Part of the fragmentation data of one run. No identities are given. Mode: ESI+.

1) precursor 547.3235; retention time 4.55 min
|Peak m/z|norm. int.|
|-----|-----|
|417.2690|2806|
|459.1726|1460|
|487.2269|3066|
|489.2781|2411|
|501.2667|1322|
|503.2293|2024|
|511.4752|1324|
|512.3237|2557|
|529.2004|10000|
|530.2737|7338|

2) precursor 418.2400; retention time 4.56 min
|Peak m/z|norm. int.|
|-----|-----|
|97.0824|1171|
|99.0582|1173|
|113.0620|958|
|157.0670|1169|
|169.1300|673|
|341.2116|1576|
|373.1993|830|
|383.2276|2515|
|400.3711|2178|
|401.2371|10000|

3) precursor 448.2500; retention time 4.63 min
|Peak m/z|norm. int.|
|-----|-----|
|97.1326|1765|
|99.0541|1555|
|109.1040|1420|
|115.1215|1552|
|157.1484|2109|
|169.0364|2837|
|318.0918|3848|
|413.1840|2231|
|430.1776|3406|
|431.2143|10000|

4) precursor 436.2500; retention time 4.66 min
|Peak m/z|norm. int.|
|-----|-----|
|97.0540|2846|
|99.1171|5092|
|113.1463|2617|
|123.1135|2379|
|157.0045|4508|
|376.1898|2829|
|401.2848|4912|
|417.4097|3420|
|418.3056|10000|
|419.1856|7857|

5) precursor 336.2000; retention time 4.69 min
|Peak m/z|norm. int.|
|-----|-----|
|97.0257|1285|
|99.1213|975|
|115.0133|1029|
|123.1480|881|
|222.1245|940|
|248.1697|854|
|278.2557|1258|
|290.1710|978|
|318.2482|10000|
|319.1305|4036|

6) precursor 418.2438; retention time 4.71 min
|Peak m/z|norm. int.|
|-----|-----|
|123.1415|988|
|289.1290|1051|
|331.2609|1158|
|359.1655|1475|
|361.1820|1213|
|373.4383|888|
|383.2217|2113|
|384.2746|1365|
|401.2466|10000|
|402.2023|5254|

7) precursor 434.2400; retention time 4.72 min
|Peak m/z|norm. int.|
|-----|-----|
|99.1028|2043|
|113.1080|1100|
|123.1196|1157|
|141.0606|1026|
|157.1344|1793|
|304.2438|1101|
|399.2863|2566|
|415.4753|1437|
|416.3092|3007|
|417.2680|10000|

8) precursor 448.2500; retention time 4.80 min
|Peak m/z|norm. int.|
|-----|-----|
|99.0905|1635|
|115.0589|1970|
|123.0728|2096|
|157.1262|2257|
|169.1627|3042|
|318.1880|3477|
|371.1857|1584|
|413.2460|3262|
|430.3541|3887|
|431.2583|10000|

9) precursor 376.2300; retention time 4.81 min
|Peak m/z|norm. int.|
|-----|-----|
|97.1146|1116|
|99.0557|3677|
|113.1309|1190|
|157.0382|5259|
|169.0916|889|
|316.1810|852|
|341.2099|4534|
|358.2232|3555|
|359.1452|10000|
|376.2313|2847|

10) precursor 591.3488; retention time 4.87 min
|Peak m/z|norm. int.|
|-----|-----|
|405.2230|1326|
|461.3309|4044|
|503.3969|1824|
|517.3683|1503|
|531.4139|3322|
|532.8186|1813|
|533.4465|1576|
|556.3217|2521|
|573.3842|10000|
|574.4539|5793|

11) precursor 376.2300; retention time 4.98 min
|Peak m/z|norm. int.|
|-----|-----|
|97.1339|1125|
|99.0621|3452|
|113.0768|1237|
|123.1324|771|
|157.0386|4556|
|299.2045|759|
|316.3477|682|
|341.2916|3572|
|358.2395|2615|
|359.1671|10000|

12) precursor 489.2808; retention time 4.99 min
|Peak m/z|norm. int.|
|-----|-----|
|359.1956|920|
|401.1121|948|
|429.2796|1068|
|445.2095|760|
|453.3503|727|
|454.2217|807|
|471.3005|5317|
|472.2348|3823|
|480.8294|3140|
|489.2870|10000|

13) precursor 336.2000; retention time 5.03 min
|Peak m/z|norm. int.|
|-----|-----|
|99.0497|1302|
|101.1025|881|
|115.0894|1245|
|222.2158|1477|
|248.0610|1991|
|276.1861|1454|
|278.1252|938|
|301.2148|1815|
|318.1910|10000|
|319.1575|5014|

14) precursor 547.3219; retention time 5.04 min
|Peak m/z|norm. int.|
|-----|-----|
|417.3118|3698|
|459.3237|1616|
|487.2520|2682|
|489.4069|2212|
|501.5190|1158|
|511.2436|1271|
|512.3256|2451|
|528.6227|2731|
|529.5134|10000|
|530.3676|7210|

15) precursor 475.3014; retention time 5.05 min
|Peak m/z|norm. int.|
|-----|-----|
|111.0658|592|
|113.0167|886|
|123.0589|1006|
|157.0820|648|
|346.3095|991|
|399.1363|711|
|441.2379|1755|
|457.3983|786|
|458.4711|2057|
|459.2719|10000|

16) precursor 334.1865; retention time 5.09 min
|Peak m/z|norm. int.|
|-----|-----|
|99.0560|3570|
|101.0683|4407|
|113.1093|3496|
|115.1198|3740|
|139.1780|2560|
|169.0924|5047|
|171.1123|5031|
|299.1861|2684|
|316.1845|7713|
|317.1703|10000|

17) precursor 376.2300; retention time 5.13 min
|Peak m/z|norm. int.|
|-----|-----|
|97.0441|1274|
|99.0501|3127|
|113.1257|889|
|141.0988|698|
|157.0530|4158|
|169.2213|734|
|331.2027|608|
|341.1169|3557|
|358.2748|2269|
|359.1870|10000|

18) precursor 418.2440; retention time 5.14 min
|Peak m/z|norm. int.|
|-----|-----|
|275.2032|1102|
|331.3161|1199|
|359.2687|1846|
|361.2468|1094|
|363.2590|1046|
|373.4302|944|
|383.3717|1200|
|384.3257|1365|
|401.2638|10000|
|402.2521|3567|

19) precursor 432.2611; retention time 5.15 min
|Peak m/z|norm. int.|
|-----|-----|
|99.0269|550|
|111.0437|537|
|113.0031|565|
|127.0750|465|
|157.0363|576|
|302.1255|463|
|381.2546|507|
|387.2740|412|
|397.1674|1310|
|415.1207|10000|

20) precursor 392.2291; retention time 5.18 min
|Peak m/z|norm. int.|
|-----|-----|
|97.0977|2025|
|111.0753|1686|
|113.0359|1836|
|115.0223|1929|
|123.0784|1208|
|157.1375|2585|
|332.2827|1524|
|357.1553|3272|
|374.3844|7387|
|375.1992|10000|

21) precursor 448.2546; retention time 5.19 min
|Peak m/z|norm. int.|
|-----|-----|
|99.0501|1849|
|113.0363|1620|
|115.0927|1724|
|157.0823|1656|
|169.0701|2544|
|318.1768|3423|
|371.0384|1826|
|413.1498|2913|
|430.3579|3711|
|431.1871|10000|

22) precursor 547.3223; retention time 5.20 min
|Peak m/z|norm. int.|
|-----|-----|
|417.2473|2410|
|459.4197|862|
|487.2729|2218|
|489.3043|1917|
|501.3351|1117|
|511.2369|1200|
|512.3567|1424|
|529.2950|10000|
|530.2653|6354|
|538.5869|1259|

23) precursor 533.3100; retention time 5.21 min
|Peak m/z|norm. int.|
|-----|-----|
|403.1928|2006|
|445.3308|1433|
|471.3542|1210|
|473.2701|3356|
|475.1736|2429|
|497.4609|1270|
|498.3528|1814|
|515.2885|10000|
|516.2455|4411|
|524.8740|4356|

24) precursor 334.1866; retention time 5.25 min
|Peak m/z|norm. int.|
|-----|-----|
|97.1157|3777|
|99.0684|2500|
|101.1216|2026|
|113.1020|3206|
|149.1363|2648|
|157.1726|2302|
|169.1496|2130|
|299.0224|1307|
|316.2378|6163|
|317.1308|10000|

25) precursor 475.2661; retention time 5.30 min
|Peak m/z|norm. int.|
|-----|-----|
|113.0297|906|
|122.9898|1417|
|157.1319|920|
|346.1320|1456|
|416.0079|887|
|420.2533|833|
|441.1651|2197|
|457.3433|858|
|458.4697|2286|
|459.2280|10000|

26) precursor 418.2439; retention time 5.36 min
|Peak m/z|norm. int.|
|-----|-----|
|331.3069|667|
|359.2298|1606|
|361.2721|1328|
|363.2811|1593|
|373.1787|995|
|375.1436|815|
|383.1625|1597|
|384.1294|650|
|401.2639|10000|
|402.1818|3469|

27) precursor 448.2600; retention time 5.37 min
|Peak m/z|norm. int.|
|-----|-----|
|98.9890|1644|
|109.0231|1249|
|115.0984|1250|
|141.0627|1455|
|157.1517|1791|
|169.1487|2932|
|318.2046|3289|
|413.1906|2991|
|430.3528|4070|
|431.1911|10000|

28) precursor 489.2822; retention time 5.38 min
|Peak m/z|norm. int.|
|-----|-----|
|359.2121|1818|
|401.1474|1402|
|429.1409|2811|
|431.3032|2380|
|443.3516|1436|
|453.3480|1444|
|454.3619|2209|
|471.2806|10000|
|472.3019|9098|
|480.8098|7305|

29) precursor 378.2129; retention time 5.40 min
|Peak m/z|norm. int.|
|-----|-----|
|97.0701|4534|
|111.0798|3729|
|115.0371|6258|
|123.1124|4216|
|140.9547|3662|
|155.0693|2326|
|157.1145|4346|
|248.1111|6300|
|360.1863|10000|
|361.2177|6732|

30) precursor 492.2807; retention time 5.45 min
|Peak m/z|norm. int.|
|-----|-----|
|113.0379|2027|
|123.0917|1826|
|156.9910|2123|
|248.1401|1685|
|362.2245|6167|
|415.1372|1336|
|432.2815|2132|
|457.3679|3536|
|474.4175|10000|
|475.3095|7609|

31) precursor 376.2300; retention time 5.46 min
|Peak m/z|norm. int.|
|-----|-----|
|97.1221|1028|
|99.0328|3491|
|101.0859|676|
|113.0548|945|
|140.9749|766|
|157.0282|4993|
|171.1330|603|
|299.1606|612|
|341.1761|3713|
|359.2195|10000|

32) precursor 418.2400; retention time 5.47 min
|Peak m/z|norm. int.|
|-----|-----|
|99.0479|1201|
|113.0582|504|
|123.1499|904|
|157.1505|1242|
|341.1181|1550|
|355.2762|666|
|358.2196|444|
|383.1667|2389|
|399.7113|666|
|401.2203|10000|

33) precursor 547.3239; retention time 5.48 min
|Peak m/z|norm. int.|
|-----|-----|
|417.1835|1757|
|487.1559|1992|
|489.2068|1497|
|503.1291|865|
|511.2670|820|
|512.2979|1719|
|528.5594|1334|
|529.3777|5337|
|530.2590|5210|
|547.3190|10000|

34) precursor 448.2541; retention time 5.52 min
|Peak m/z|norm. int.|
|-----|-----|
|99.1116|1643|
|113.0611|1349|
|115.0951|1580|
|123.0992|1671|
|157.1071|1416|
|169.1290|2532|
|318.2654|3535|
|413.2923|2305|
|430.3274|4629|
|431.2154|10000|

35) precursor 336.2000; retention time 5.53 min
|Peak m/z|norm. int.|
|-----|-----|
|97.1274|798|
|101.0577|833|
|123.1673|1553|
|222.2100|1138|
|276.0002|982|
|278.1931|1002|
|290.2197|943|
|300.1779|794|
|318.2042|10000|
|319.1395|4708|

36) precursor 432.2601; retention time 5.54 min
|Peak m/z|norm. int.|
|-----|-----|
|99.0729|493|
|113.0202|707|
|123.1351|450|
|127.0980|451|
|156.9886|536|
|302.1939|543|
|381.3005|408|
|397.2422|1160|
|414.3624|1342|
|415.2122|10000|

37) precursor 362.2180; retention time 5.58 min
|Peak m/z|norm. int.|
|-----|-----|
|97.0698|1838|
|99.0643|2418|
|113.0712|1842|
|115.0580|741|
|123.1200|877|
|157.1388|1157|
|302.0983|778|
|327.0851|1039|
|344.3570|2974|
|345.1974|10000|

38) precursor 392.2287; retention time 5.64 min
|Peak m/z|norm. int.|
|-----|-----|
|97.0847|1786|
|99.0582|2155|
|110.9938|1345|
|113.0839|1903|
|115.0606|1366|
|157.0521|3122|
|329.1895|1644|
|357.1507|3309|
|374.2588|8311|
|375.1598|10000|

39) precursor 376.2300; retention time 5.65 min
|Peak m/z|norm. int.|
|-----|-----|
|97.1291|1218|
|99.0474|3491|
|113.0713|692|
|123.1219|649|
|157.0742|3850|
|299.1645|671|
|316.1689|652|
|341.1559|3145|
|358.4311|3447|
|359.1966|10000|

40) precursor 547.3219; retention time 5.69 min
|Peak m/z|norm. int.|
|-----|-----|
|417.2402|2530|
|459.4395|1125|
|487.2991|1669|
|489.2932|1671|
|501.4170|998|
|503.4082|899|
|511.3700|1384|
|512.2933|1693|
|529.3362|10000|
|530.3333|6477|

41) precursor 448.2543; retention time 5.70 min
|Peak m/z|norm. int.|
|-----|-----|
|115.0412|1522|
|123.0471|1691|
|141.0939|1570|
|156.9983|1508|
|169.0272|2380|
|318.2459|3489|
|403.2918|1633|
|413.2279|3008|
|430.4221|4219|
|431.2129|10000|

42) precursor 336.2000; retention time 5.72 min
|Peak m/z|norm. int.|
|-----|-----|
|99.1321|773|
|164.1455|729|
|222.2662|1151|
|248.2281|823|
|276.3292|1089|
|278.2148|923|
|300.2572|785|
|301.1954|750|
|318.2565|10000|
|319.2863|2631|

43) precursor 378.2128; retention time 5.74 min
|Peak m/z|norm. int.|
|-----|-----|
|99.1247|5892|
|113.0293|4871|
|123.1458|2206|
|139.0580|2371|
|141.1528|3068|
|157.1632|3948|
|248.0852|3601|
|343.1555|2345|
|360.3090|10000|
|361.2504|5990|

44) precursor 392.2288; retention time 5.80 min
|Peak m/z|norm. int.|
|-----|-----|
|97.0769|1804|
|99.0496|2887|
|113.0960|2061|
|115.1080|2017|
|157.0677|2378|
|341.2465|1873|
|357.1690|3718|
|373.4173|1502|
|374.2883|8375|
|375.2501|10000|

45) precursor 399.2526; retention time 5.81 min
|Peak m/z|norm. int.|
|-----|-----|
|98.9840|1013|
|101.0961|1392|
|123.0418|561|
|125.0000|496|
|143.0106|1962|
|199.0733|10000|
|267.1216|461|
|299.1626|2081|

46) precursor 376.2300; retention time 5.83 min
|Peak m/z|norm. int.|
|-----|-----|
|97.0401|1356|
|99.0404|3357|
|111.1150|836|
|113.0663|986|
|123.0400|859|
|141.0407|731|
|157.0442|5474|
|341.2603|3486|
|358.2144|3198|
|359.1903|10000|

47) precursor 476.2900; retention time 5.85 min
|Peak m/z|norm. int.|
|-----|-----|
|113.1409|816|
|123.0662|991|
|157.1209|841|
|346.2411|1183|
|419.2452|880|
|420.2893|3064|
|441.2584|1752|
|457.4173|914|
|458.5215|2529|
|459.2994|10000|

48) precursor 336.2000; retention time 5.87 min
|Peak m/z|norm. int.|
|-----|-----|
|101.1128|812|
|111.0820|912|
|164.1753|709|
|248.1318|895|
|276.0586|1471|
|278.3210|1217|
|290.1583|1415|
|300.2692|1587|
|318.2129|10000|
|319.1430|4658|

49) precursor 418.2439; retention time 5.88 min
|Peak m/z|norm. int.|
|-----|-----|
|123.1321|797|
|331.2932|821|
|359.1612|1061|
|361.1714|1451|
|363.1403|3315|
|373.2956|738|
|383.3569|1487|
|384.1868|1307|
|401.2209|10000|
|402.2183|3469|

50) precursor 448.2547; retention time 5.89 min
|Peak m/z|norm. int.|
|-----|-----|
|99.0608|2396|
|113.0171|1486|
|141.0410|1405|
|157.0431|1451|
|169.1151|2827|
|318.2883|3621|
|403.2821|1429|
|413.2556|3220|
|430.3466|4148|
|431.2388|10000|

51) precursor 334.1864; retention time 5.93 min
|Peak m/z|norm. int.|
|-----|-----|
|97.0331|4575|
|99.0648|2703|
|113.0256|2981|
|115.1046|2245|
|149.1061|2200|
|157.0907|2033|
|169.1191|4128|
|171.1145|3309|
|316.1801|7126|
|317.1974|10000|

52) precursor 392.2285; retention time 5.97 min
|Peak m/z|norm. int.|
|-----|-----|
|97.0531|1356|
|99.0430|2353|
|113.0268|2476|
|123.0866|1466|
|157.1555|2303|
|280.1378|1320|
|332.1646|1551|
|357.1799|3519|
|374.2629|8069|
|375.2159|10000|

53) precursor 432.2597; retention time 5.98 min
|Peak m/z|norm. int.|
|-----|-----|
|99.0571|575|
|111.0893|526|
|113.0121|661|
|123.0169|450|
|302.2659|747|
|355.1707|447|
|381.2054|523|
|397.2426|1327|
|414.4070|1405|
|415.2123|10000|

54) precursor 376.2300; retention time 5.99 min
|Peak m/z|norm. int.|
|-----|-----|
|97.0329|1241|
|99.0307|2803|
|111.1355|776|
|113.0274|1283|
|123.1050|920|
|156.9584|5215|
|299.2899|691|
|316.1580|778|
|341.0396|3613|
|359.1965|10000|

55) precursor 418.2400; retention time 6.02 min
|Peak m/z|norm. int.|
|-----|-----|
|99.0238|1136|
|113.0856|644|
|157.1074|1248|
|181.0994|452|
|341.3014|1063|
|358.2643|656|
|373.3184|466|
|383.1275|2627|
|400.3323|2118|
|401.1842|10000|

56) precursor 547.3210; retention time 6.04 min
|Peak m/z|norm. int.|
|-----|-----|
|417.3299|1963|
|459.3175|961|
|487.2255|2352|
|489.3788|1907|
|511.4445|934|
|512.3093|1840|
|528.5873|1327|
|529.4142|10000|
|530.4158|7462|
|538.5922|1200|

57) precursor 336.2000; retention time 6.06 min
|Peak m/z|norm. int.|
|-----|-----|
|109.1151|743|
|115.0898|754|
|164.1502|699|
|222.1580|1369|
|248.1551|730|
|276.2330|828|
|290.2859|858|
|300.3147|944|
|318.2493|10000|
|319.2292|3094|

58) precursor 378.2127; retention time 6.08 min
|Peak m/z|norm. int.|
|-----|-----|
|99.0917|7748|
|113.0946|4529|
|115.1564|5562|
|123.1102|2370|
|141.0117|2998|
|157.1245|3064|
|248.2694|3343|
|318.2105|2465|
|360.2693|10000|
|361.2480|6529|

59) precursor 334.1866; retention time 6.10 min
|Peak m/z|norm. int.|
|-----|-----|
|97.1280|2802|
|101.1271|4184|
|109.1001|2584|
|111.1206|2643|
|113.0942|2692|
|149.0348|2482|
|169.1319|2489|
|170.9962|4244|
|316.2025|7747|
|317.1970|10000|

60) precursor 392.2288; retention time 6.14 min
|Peak m/z|norm. int.|
|-----|-----|
|97.1220|1504|
|99.1367|3013|
|109.1175|1114|
|113.1534|2244|
|157.1144|2158|
|262.1829|1489|
|356.2861|1037|
|357.1727|2697|
|374.2691|10000|
|375.2430|9060|

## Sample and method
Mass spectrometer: LTQ Velos ETD
Run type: blank
Method: LC-MS/MS lipidomics positive mode
Dataset: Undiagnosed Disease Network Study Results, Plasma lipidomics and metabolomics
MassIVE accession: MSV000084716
